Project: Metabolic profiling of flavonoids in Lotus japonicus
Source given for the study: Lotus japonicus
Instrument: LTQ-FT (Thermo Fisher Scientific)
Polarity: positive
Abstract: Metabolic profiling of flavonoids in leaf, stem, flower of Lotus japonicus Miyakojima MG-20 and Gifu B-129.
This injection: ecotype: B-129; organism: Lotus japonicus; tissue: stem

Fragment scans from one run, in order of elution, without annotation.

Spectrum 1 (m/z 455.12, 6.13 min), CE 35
147.67 17
194.76 32
194.95 55
292.85 67
355.82 33
364.94 100
405.95 55
418.94 23
420.04 59
423.23 25
436.40 33
436.55 45
436.88 40

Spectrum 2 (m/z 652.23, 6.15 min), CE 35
252.91 8
258.82 4
270.92 15
288.83 18
306.95 4
309.61 4
310.02 9
324.86 100
325.82 6
342.40 5
343.03 4
440.99 4
471.46 6
471.71 12
471.96 17
480.09 15
480.53 7
481.14 5
486.44 7
486.81 7
489.83 34
633.88 8

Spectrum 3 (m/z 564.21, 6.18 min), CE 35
170.88 3
254.83 100
255.91 4
324.65 4
324.96 4
416.73 40
417.76 3

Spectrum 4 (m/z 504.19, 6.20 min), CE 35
147.91 24
258.84 2
270.78 3
271.04 4
288.84 18
324.82 100
341.98 3
486.05 4
486.59 16

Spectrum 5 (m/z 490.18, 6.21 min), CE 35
147.95 100
148.98 2
310.04 4
360.14 2
377.94 2

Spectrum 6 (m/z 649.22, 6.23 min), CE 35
222.97 3
240.97 2
252.91 5
258.82 3
270.99 8
288.86 16
324.86 100
486.02 4
486.56 8

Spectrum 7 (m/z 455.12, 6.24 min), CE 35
148.02 83
148.82 42
227.15 27
242.61 28
274.82 57
275.95 64
291.06 43
292.83 51
344.59 25
346.78 46
348.94 33
356.94 98
363.48 78
373.06 40
418.85 39
419.13 57
435.71 95
436.30 48
436.77 61
437.05 51
439.04 26
445.58 100

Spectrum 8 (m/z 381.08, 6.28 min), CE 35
112.05 4
200.82 5
201.09 3
202.92 4
218.87 19
227.05 3
249.00 3
276.00 3
277.03 3
289.44 3
290.09 28
310.72 5
311.92 100
312.56 5
312.89 25
313.19 3
313.87 14
361.96 6
362.22 4
362.58 3
363.13 4
370.55 5

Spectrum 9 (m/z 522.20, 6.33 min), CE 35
162.82 4
176.95 3
270.83 2
288.79 12
306.86 5
324.82 100
342.65 33
360.17 2
438.50 2
450.78 9
468.56 8
486.59 34
503.64 2
504.59 32

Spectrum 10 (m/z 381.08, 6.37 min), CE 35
133.91 9
200.77 9
202.96 4
205.09 3
218.59 4
218.90 6
219.13 8
266.97 3
281.86 5
288.86 9
289.87 15
290.42 12
290.96 11
311.74 86
311.95 100
312.46 4
312.85 10
313.27 5
313.66 10
313.90 9
345.25 3
361.76 3

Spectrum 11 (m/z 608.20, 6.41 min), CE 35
194.97 15
224.07 3
236.03 9
264.81 6
265.09 4
308.83 4
348.05 3
365.09 16
368.11 12
397.12 88
398.07 5
404.87 10
434.09 3
436.14 15
440.73 26
448.09 100
449.06 8
560.24 3
572.67 15
577.22 22
589.09 3
592.17 3

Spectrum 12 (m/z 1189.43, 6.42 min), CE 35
527.90 23
659.92 12
674.08 8
689.98 17
748.91 11
806.04 9
821.65 12
822.06 30
836.02 25
881.06 8
910.88 14
911.12 18
968.09 100
1025.03 12
1025.35 7
1027.20 7
1038.89 7
1039.23 9
1042.96 17
1057.00 35
1171.13 19
1171.44 8

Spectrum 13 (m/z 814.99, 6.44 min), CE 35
241.96 11
243.86 5
343.89 12
344.65 4
344.85 4
345.87 16
437.87 56
438.82 17
439.88 100
440.88 9
441.90 26
455.18 3
457.30 7
457.55 5
531.88 12
533.00 4
533.92 12
535.83 4
617.09 9
618.91 9
619.12 8
720.76 4

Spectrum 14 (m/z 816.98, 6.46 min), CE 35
241.99 8
244.00 6
343.73 11
343.90 10
345.86 17
347.90 9
437.82 31
438.95 9
439.91 100
440.90 16
441.86 58
442.88 6
443.86 7
455.44 5
457.17 6
457.49 5
531.59 4
533.87 12
535.87 7
619.01 7
620.89 4
735.30 4

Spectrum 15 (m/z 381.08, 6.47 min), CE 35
200.82 3
208.67 3
218.83 7
219.00 8
278.68 2
281.91 2
283.76 2
289.31 3
289.81 4
289.98 3
290.50 3
300.50 3
311.95 100
312.90 20
313.59 3
313.91 17
323.82 3
333.76 6
334.86 4
354.04 2
363.05 6
364.10 3

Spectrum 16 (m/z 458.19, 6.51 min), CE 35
203.15 5
228.09 7
237.00 7
249.94 5
260.91 5
285.94 4
287.91 6
307.06 8
317.55 7
319.23 5
321.37 6
321.94 4
322.91 4
324.96 100
377.54 5
396.15 4
426.68 4
439.13 5
439.86 7
440.06 8
440.45 5
440.73 6

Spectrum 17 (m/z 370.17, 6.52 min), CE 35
115.91 100
116.95 3

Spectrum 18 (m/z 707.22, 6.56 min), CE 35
365.09 100
525.02 3
533.48 2
534.05 4
534.42 3
534.64 3
534.90 4
543.06 11
544.06 4

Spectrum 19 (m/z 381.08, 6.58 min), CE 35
115.57 2
200.94 40
202.12 5
218.82 28
218.96 35
220.05 7
247.94 4
309.73 4
310.89 9
311.90 100
312.59 6
312.87 22
313.76 11
335.78 4
337.22 3
362.00 4

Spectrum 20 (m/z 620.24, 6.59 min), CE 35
252.94 8
258.60 7
270.73 5
271.00 7
277.07 7
278.00 5
288.53 14
288.73 15
288.94 18
307.01 9
324.84 77
325.92 6
342.15 9
342.73 29
417.97 4
439.95 7
440.17 6
456.42 6
457.87 100
458.93 9
487.30 6
504.33 5

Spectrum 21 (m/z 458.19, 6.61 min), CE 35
133.96 33
278.15 37
324.61 39
342.67 100

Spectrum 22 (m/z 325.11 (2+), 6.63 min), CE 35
96.86 3
126.95 14
144.90 19
162.86 27
198.96 3
216.81 3
222.91 3
229.00 3
241.00 2
246.88 4
247.08 3
252.95 8
258.46 11
258.81 12
268.09 6
270.92 30
287.92 5
288.74 100
306.91 10

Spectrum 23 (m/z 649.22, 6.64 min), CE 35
222.95 2
240.98 3
253.03 3
258.73 2
270.86 5
288.78 17
306.76 4
324.90 100
485.91 5
486.64 44
594.86 3

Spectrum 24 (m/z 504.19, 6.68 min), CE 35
160.92 14
161.96 7
162.84 2
252.97 2
258.87 3
270.94 7
288.74 19
307.01 2
324.86 100
341.73 3
486.57 17

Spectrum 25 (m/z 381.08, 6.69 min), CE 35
136.09 4
200.95 27
201.73 2
203.82 4
203.99 3
204.17 2
204.88 4
218.92 28
258.73 3
306.95 2
309.85 2
310.33 2
310.68 3
310.99 3
311.89 100
312.96 10
313.95 10
350.78 2
362.97 6
365.13 3

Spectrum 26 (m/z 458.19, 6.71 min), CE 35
132.90 89
133.96 100
145.00 32
163.03 21
276.82 15
277.22 22
277.53 30
277.79 19
278.02 14
294.85 67
295.50 42
295.66 41
296.09 44
297.22 47
324.55 37
325.90 64
342.02 22
350.18 33
420.91 38
422.45 24
440.05 51
442.15 10

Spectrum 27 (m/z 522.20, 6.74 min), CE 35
162.86 3
210.96 2
252.92 3
258.60 3
258.91 4
270.93 3
271.14 4
276.49 2
288.82 15
306.73 5
324.87 100
342.75 72
450.58 3
485.80 3
486.49 21
486.83 22
503.82 2
504.24 9
504.60 16
504.98 4

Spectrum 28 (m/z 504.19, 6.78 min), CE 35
143.96 3
162.00 100
288.77 3
324.87 13

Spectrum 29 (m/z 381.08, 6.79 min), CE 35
200.76 13
200.99 14
201.76 3
203.98 8
209.04 5
217.94 4
218.83 18
248.88 2
287.63 3
311.87 100
312.74 17
313.00 13
313.81 23
321.03 3
324.60 3
334.73 2
351.88 3

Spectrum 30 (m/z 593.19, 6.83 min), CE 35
230.89 4
248.76 7
272.87 6
284.87 82
290.73 4
308.85 18
310.94 16
328.78 19
362.77 5
387.01 6
404.73 22
416.61 7
416.95 8
422.18 4
428.90 5
440.69 23
441.07 8
442.81 20
447.14 11
460.75 100
574.67 8
575.00 6

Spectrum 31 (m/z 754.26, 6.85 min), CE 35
284.74 48
284.91 46
308.90 32
311.02 38
384.80 40
410.90 70
411.07 54
412.18 42
412.91 37
460.67 75
460.94 48
532.91 34
572.75 68
581.70 35
583.01 68
583.50 45
591.75 37
592.68 100
601.84 67
602.08 51
655.01 45
703.70 67

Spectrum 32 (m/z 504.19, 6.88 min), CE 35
143.98 5
161.98 100
340.82 2
342.92 2
362.05 2

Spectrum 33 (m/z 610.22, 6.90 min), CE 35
195.03 21
236.06 12
284.90 19
365.05 13
366.14 5
368.10 13
369.22 4
397.13 94
398.18 27
436.06 15
436.99 5
440.86 7
448.10 100
449.09 20
450.00 5
460.53 15
460.80 16
574.79 5
577.16 20
577.35 20
578.32 9
592.73 74

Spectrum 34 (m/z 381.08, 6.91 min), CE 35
200.86 9
209.06 2
218.86 14
267.95 2
289.73 2
290.04 2
310.86 2
311.87 100
312.91 13
313.94 7
320.75 2
321.02 3
334.03 2
334.83 3
350.49 3
362.00 5
362.82 4

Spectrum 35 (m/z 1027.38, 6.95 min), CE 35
365.95 15
497.94 19
511.92 5
527.79 18
528.06 17
586.89 10
587.08 10
643.65 5
643.93 10
660.00 47
673.99 16
718.95 11
748.74 11
749.02 12
806.05 100
863.04 13
864.99 13
876.91 7
877.17 7
881.00 48
894.90 21
1009.01 44

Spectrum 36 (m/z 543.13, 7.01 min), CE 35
322.87 3
358.97 3
362.92 68
363.90 11
370.45 3
381.02 100
382.01 15
386.48 3
389.33 3
427.86 3
430.12 3
443.15 3
462.55 3
468.58 7
468.91 5
478.09 2
481.77 2
492.24 3
510.13 3
523.74 2
524.90 3
525.85 3

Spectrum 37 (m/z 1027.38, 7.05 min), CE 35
365.95 16
497.73 10
497.97 12
527.74 11
527.99 14
586.95 10
644.00 9
659.83 31
660.09 32
673.70 9
673.91 9
674.09 13
718.96 14
748.73 14
749.02 14
806.08 100
864.83 9
865.13 9
880.94 30
894.80 15
895.08 23
1009.04 28

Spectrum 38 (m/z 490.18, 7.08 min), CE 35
255.00 9
264.79 9
272.74 4
304.69 4
304.94 5
322.71 100
323.77 5
377.01 6
404.24 5
404.53 8
404.75 8
418.68 12
436.60 7
436.85 7
452.91 68
453.93 22
454.54 38
470.92 53
471.50 4
471.97 12
472.65 7
472.90 6

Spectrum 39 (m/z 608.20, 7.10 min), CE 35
195.05 16
228.92 4
236.09 6
264.79 13
308.84 8
365.06 11
365.26 9
368.08 10
397.09 89
404.86 16
436.13 12
440.70 39
445.07 5
448.17 100
449.11 8
536.36 4
536.62 5
572.64 28
573.89 6
577.20 17
588.78 9
590.02 4

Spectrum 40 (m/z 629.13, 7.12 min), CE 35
305.00 21
305.27 23
307.01 47
321.03 22
344.94 29
418.90 27
437.05 96
438.95 100
448.75 32
453.08 36
463.18 17
465.78 19
479.11 35
516.04 35
523.91 19
524.46 18
558.45 25
567.18 30
569.19 39
609.26 21
610.93 51
611.90 21

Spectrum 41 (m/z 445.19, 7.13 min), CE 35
131.95 2
245.07 100
246.01 9
314.04 4
358.05 2
408.89 2
427.03 4

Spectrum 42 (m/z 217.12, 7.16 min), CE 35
69.94 16
73.88 23
97.86 12
99.90 10
112.97 15
113.95 20
115.87 7
125.94 17
127.00 32
130.90 12
141.91 18
144.00 9
154.99 24
159.03 21
171.00 99
172.01 13
172.99 100
174.10 9
189.01 11
198.04 53
199.03 36
200.05 24

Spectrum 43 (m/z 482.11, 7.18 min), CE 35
161.82 4
178.94 13
232.94 2
250.00 2
307.92 100
308.98 11
352.95 49
354.04 8
407.06 5

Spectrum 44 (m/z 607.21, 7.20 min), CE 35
194.92 17
284.64 58
284.90 71
322.64 31
322.87 31
324.95 21
342.83 24
368.09 20
397.09 38
397.29 34
416.66 16
436.11 15
443.87 27
448.14 100
456.79 28
457.08 21
474.65 62
577.12 18
577.37 17
588.17 19
588.86 18
589.95 17

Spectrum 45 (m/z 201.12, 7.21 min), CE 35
115.91 6
157.01 100
158.01 8
182.95 3

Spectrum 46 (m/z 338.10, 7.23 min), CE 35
179.00 5
190.96 8
192.01 2
208.91 13
308.00 100
309.01 10
320.00 9

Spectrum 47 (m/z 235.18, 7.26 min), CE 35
85.94 100
86.94 5
215.95 3
225.90 3

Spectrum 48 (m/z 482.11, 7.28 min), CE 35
161.95 4
179.00 12
308.01 100
309.06 11
352.93 50
353.96 5
407.00 5

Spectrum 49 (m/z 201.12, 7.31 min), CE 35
115.99 5
156.99 100
158.01 8
183.00 4

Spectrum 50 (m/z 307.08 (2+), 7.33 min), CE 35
129.91 100
130.95 13
161.89 18
178.92 63
201.89 24
232.98 12
242.45 30
243.00 21
243.96 44
265.82 38
269.49 45
269.86 14
275.49 51
275.86 20
279.92 54
298.54 97
298.95 29
355.00 92
409.10 16
484.02 56
484.94 13
537.93 17

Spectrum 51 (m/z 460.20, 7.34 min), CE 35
144.82 23
245.08 80
279.71 53
280.00 53
288.85 25
297.80 100
324.80 41
326.05 43
330.06 27
341.09 25
361.96 51
362.97 44
372.08 19
412.91 39
415.24 19
422.87 20
424.77 52
440.85 82
441.82 40
442.08 39
442.53 20
442.93 28

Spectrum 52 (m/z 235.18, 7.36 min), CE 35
85.92 100
86.97 6

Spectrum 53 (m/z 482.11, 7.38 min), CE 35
161.91 2
178.96 15
232.95 3
307.96 100
308.92 8
352.94 48
354.01 5
407.06 4
439.92 7
441.92 4

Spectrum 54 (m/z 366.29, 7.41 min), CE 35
172.96 3
184.95 19
203.00 26
204.03 2
248.97 100
249.99 7
271.02 2
348.95 5

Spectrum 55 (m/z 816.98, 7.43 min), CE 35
241.86 6
244.04 4
343.87 7
345.88 18
347.87 8
437.95 37
438.86 8
439.90 100
440.84 18
441.82 40
442.90 4
443.80 8
457.20 4
457.51 5
459.60 4
531.82 5
532.00 4
533.79 9
534.02 10
535.84 7
619.02 5
620.86 3

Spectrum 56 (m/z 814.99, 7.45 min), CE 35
241.87 11
243.91 5
341.89 4
343.89 19
345.83 16
346.00 17
347.91 4
437.91 87
438.87 17
439.90 100
440.87 9
441.87 34
457.27 4
457.51 6
457.81 6
531.90 12
532.77 4
533.88 15
534.90 4
616.93 7
618.77 6
619.06 5

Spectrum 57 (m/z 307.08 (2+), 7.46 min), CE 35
129.90 91
161.87 20
178.99 47
201.89 17
242.47 27
242.91 13
244.00 59
244.99 21
265.91 31
269.57 21
275.46 31
275.90 12
279.91 40
288.89 31
298.03 13
298.57 83
299.46 12
299.65 12
354.99 100
484.05 45
485.02 13
486.06 11

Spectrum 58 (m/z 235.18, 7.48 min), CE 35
85.94 100
86.93 4

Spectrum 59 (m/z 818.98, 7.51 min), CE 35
241.92 8
243.94 9
343.77 5
343.97 6
345.91 18
346.94 5
347.87 19
437.95 22
438.82 5
438.99 5
439.87 100
440.92 25
441.91 98
442.86 17
443.83 27
457.18 5
457.40 5
457.65 5
459.53 6
533.90 15
535.85 17
621.07 6

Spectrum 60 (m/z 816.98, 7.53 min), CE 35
241.88 8
243.97 4
343.86 7
344.09 4
345.91 17
347.79 8
347.99 9
437.91 28
438.82 7
439.90 100
440.84 14
441.86 52
442.91 8
443.70 4
443.91 5
457.36 6
457.72 4
533.90 12
534.84 4
535.96 6
619.02 5
621.00 4

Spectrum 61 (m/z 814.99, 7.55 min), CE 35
241.92 7
243.91 3
341.86 3
343.65 10
343.89 12
344.69 3
345.91 16
347.87 3
437.91 65
438.91 15
439.90 100
440.92 11
441.91 23
455.23 3
455.41 6
457.36 6
531.87 11
532.88 3
533.87 10
535.88 3
617.06 5
618.99 7

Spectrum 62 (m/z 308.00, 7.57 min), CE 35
129.87 79
161.92 22
174.87 18
178.97 82
201.87 46
208.00 12
208.81 12
209.00 13
212.97 14
232.98 16
242.52 18
243.92 96
244.95 29
245.17 15
265.86 63
269.57 37
275.46 43
279.88 100
280.84 12
288.95 57
298.49 72
299.00 17

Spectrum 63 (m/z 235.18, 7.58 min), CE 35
85.96 100
86.96 5
